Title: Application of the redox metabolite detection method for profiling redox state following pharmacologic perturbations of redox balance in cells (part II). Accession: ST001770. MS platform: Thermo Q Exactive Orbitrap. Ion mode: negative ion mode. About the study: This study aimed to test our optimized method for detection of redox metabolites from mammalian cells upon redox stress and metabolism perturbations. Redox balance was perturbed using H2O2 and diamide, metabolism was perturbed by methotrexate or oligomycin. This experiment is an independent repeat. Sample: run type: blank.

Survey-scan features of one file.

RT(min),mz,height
4.21,146.926,1.7e4
4.21,243.180,1.6e4
4.21,351.162,1.4e4
4.25,125.061,3.0e4
4.25,96.009,2.4e4
4.25,260.929,2.4e4
4.25,116.940,2.2e4
4.25,154.947,2.2e4
4.25,366.941,2.1e4
4.25,250.152,2.1e4
4.25,299.150,2.0e4
4.25,246.898,1.7e4
4.25,256.927,1.6e4
4.25,271.228,1.6e4
4.25,311.223,1.6e4
4.25,239.067,1.4e4
4.25,294.912,1.4e4
4.28,84.991,2.0e4
4.28,276.902,2.0e4
4.28,242.104,1.8e4
4.28,322.102,1.6e4
4.28,330.895,1.6e4
4.28,356.997,1.4e4
4.32,299.099,2.4e4
4.32,183.066,2.3e4
4.32,123.045,2.2e4
4.32,92.025,2.0e4
4.32,116.072,1.8e4
4.32,330.922,1.7e4
4.32,266.151,1.7e4
4.32,490.302,1.5e4
4.32,328.156,1.5e4
4.32,423.234,1.5e4
4.35,139.077,2.9e4
4.35,429.034,2.8e4
4.35,262.145,2.4e4
4.35,167.072,2.4e4
4.35,293.196,2.3e4
4.35,243.088,1.9e4
4.35,295.138,1.7e4
4.35,353.201,1.6e4
4.35,341.206,1.6e4
4.35,189.077,1.6e4
4.35,297.280,1.5e4
4.35,379.882,1.5e4
4.35,221.182,1.5e4
4.35,328.169,1.5e4
4.35,316.141,1.4e4
4.39,93.018,3.1e4
4.39,195.906,2.6e4
4.39,181.087,2.5e4
4.39,82.030,2.3e4
4.39,211.145,2.1e4
4.39,223.109,2.0e4
4.39,423.183,1.9e4
4.39,298.247,1.9e4
4.39,216.934,1.9e4
4.39,251.148,1.9e4
4.39,228.161,1.6e4
4.39,313.174,1.6e4
4.39,293.151,1.5e4
4.43,167.108,2.9e4
4.43,226.181,2.1e4
4.43,267.066,2.0e4
4.43,111.009,2.0e4
4.43,113.036,2.0e4
4.43,235.182,1.8e4
4.43,316.891,1.7e4
4.43,284.868,1.6e4
4.43,166.062,1.6e4
4.43,327.218,1.6e4
4.43,271.228,1.6e4
4.43,84.991,1.5e4
4.43,239.165,1.5e4
4.43,306.898,1.4e4
4.43,278.176,1.4e4
4.46,130.051,3.2e4
4.46,145.087,3.0e4
4.46,101.981,2.9e4
4.46,207.103,2.8e4
4.46,183.139,2.6e4
4.46,224.931,2.5e4
4.46,139.040,2.0e4
4.46,239.093,1.8e4
4.46,154.947,1.6e4
4.46,109.942,1.5e4
4.50,433.028,2.8e4
4.50,225.161,2.6e4
4.50,163.040,2.4e4
4.50,313.910,2.2e4
4.50,315.255,2.0e4
4.50,365.177,2.0e4
4.50,197.166,1.6e4
4.50,323.169,1.5e4
4.50,238.889,1.4e4
4.50,257.176,1.4e4
4.54,80.012,2.8e4
4.54,187.134,2.8e4
4.54,116.035,2.5e4
4.54,264.908,2.5e4
